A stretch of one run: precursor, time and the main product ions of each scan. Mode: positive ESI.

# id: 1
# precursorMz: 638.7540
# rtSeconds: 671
638.753(100)
283.259(20)
311.287(8)
284.265(6)
203.048(4)
END

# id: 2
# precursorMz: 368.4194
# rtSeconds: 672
368.419(100)
324.320(26)
325.322(8)
203.050(2)
END

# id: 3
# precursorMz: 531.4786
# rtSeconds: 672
531.480(100)
365.099(33)
203.051(18)
336.797(8)
318.783(8)
408.784(6)
381.788(6)
366.106(6)
529.276(5)
424.794(5)
END

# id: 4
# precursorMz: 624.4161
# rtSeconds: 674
622.020(100)
539.999(10)
624.413(5)
477.983(5)
558.010(4)
475.987(3)
393.962(2)
455.981(2)
413.968(1)
415.966(1)
541.000(1)
331.949(1)
END

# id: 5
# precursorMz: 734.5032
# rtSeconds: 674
734.505(100)
731.814(59)
731.477(51)
732.145(36)
732.480(19)
732.810(7)
148.994(6)
611.498(5)
365.096(4)
END

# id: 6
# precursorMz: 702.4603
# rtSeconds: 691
622.020(100)
124.084(75)
550.621(58)
144.979(57)
121.964(43)
217.101(36)
368.420(31)
146.977(29)
123.962(24)
365.100(23)
215.995(21)
551.625(21)
173.985(19)
158.961(18)
623.023(15)
299.178(15)
190.898(14)
161.966(14)
173.075(13)
295.146(13)
203.049(11)
125.081(11)
261.127(11)
369.377(11)
309.127(11)
643.760(11)
629.083(11)
166.094(10)
369.422(10)
643.427(10)
179.977(10)
311.141(9)
261.890(9)
144.098(9)
165.109(9)
666.629(9)
END

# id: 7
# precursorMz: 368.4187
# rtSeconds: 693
368.419(100)
324.322(21)
325.321(7)
203.048(2)
END

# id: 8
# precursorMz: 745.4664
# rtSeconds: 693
148.994(100)
745.469(93)
742.014(62)
619.461(61)
620.465(41)
742.507(39)
597.479(22)
741.509(17)
621.476(16)
743.006(14)
743.449(13)
598.482(13)
599.486(11)
465.228(11)
467.252(10)
622.470(8)
167.005(7)
721.802(7)
600.501(6)
688.616(6)
743.523(6)
161.128(5)
722.147(5)
601.517(5)
365.110(5)
END

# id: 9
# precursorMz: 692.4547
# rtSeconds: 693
692.457(100)
689.610(6)
365.099(5)
689.504(4)
END

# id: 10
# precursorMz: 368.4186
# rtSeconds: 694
368.419(100)
324.320(18)
325.324(3)
203.048(2)
109.098(1)
END

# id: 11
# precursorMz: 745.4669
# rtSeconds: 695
148.994(100)
745.465(92)
619.459(55)
742.016(41)
742.516(39)
597.479(26)
620.462(25)
741.508(12)
598.478(12)
621.470(12)
743.016(11)
743.442(11)
741.826(9)
601.507(8)
95.084(7)
465.231(6)
467.247(5)
743.512(5)
167.005(5)
622.478(5)
END

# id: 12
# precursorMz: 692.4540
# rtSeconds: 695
692.456(100)
365.101(5)
190.897(4)
123.038(3)
END

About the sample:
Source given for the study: food metagenome
Instrument: maXis
Preparation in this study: Standard ethanol extraction of food; C18 reversed-phase UHPLC, Bruker maXis Impact QTOF, positive polarity LC-MS/MS.
Material: Orange_raw
Extract: ethanol
Method: C18 UHPLC, positive mode, maXis Impact
Title: GFOP - Food - plate26 fruit/veg mixed
Tags: GFOP, food, fruit, mixed foods
